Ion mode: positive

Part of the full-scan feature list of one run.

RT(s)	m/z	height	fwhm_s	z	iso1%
961	311.313	1.6e2	6	-	-
961	785.463	7.8e1	5	-	-
961	593.285	5.2e1	7	-	-
961	491.370	4.5e1	8	-	-
961	335.264	4.1e1	5	-	-
962	627.465	1.2e2	5	-	-
962	309.278	5.6e1	5	-	-
962	625.924	5.2e1	7	2	85
962	426.393	4.8e1	4	-	-
962	595.481	4.6e1	14	-	-
962	806.548	1.2e2	5	-	-
962	789.516	1.0e2	5	-	-
962	607.295	8.2e1	7	-	-
962	793.541	4.5e1	10	-	-
963	827.481	1.2e2	6	1	53
963	745.432	6.7e1	6	-	-
964	663.378	4.4e1	4	-	-
964	383.366	1.2e2	7	-	-
964	606.389	5.5e1	5	-	-
965	311.254	6.0e1	8	-	-
965	615.428	9.1e1	4	-	-
965	737.418	5.8e1	9	-	-
965	710.488	4.6e1	12	-	-
966	601.432	1.1e2	12	1	41
966	747.457	7.5e1	11	1	55
966	603.918	6.1e1	5	2	97
966	732.470	7.3e1	9	-	-
966	582.403	5.7e1	4	2	46
966	384.367	4.6e1	9	-	-
967	727.523	6.5e1	8	-	-
967	705.436	5.7e1	4	-	-
967	471.250	3.9e1	4	-	-
968	711.378	2.0e2	7	1	50
968	106.908	9.8e1	55	-	-
968	710.376	9.1e1	6	-	-
968	620.266	8.2e1	5	-	-
968	581.902	8.1e1	6	1	32
968	311.261	6.3e1	10	-	-
968	579.421	8.4e1	7	2	47
968	310.311	7.7e1	7	-	-
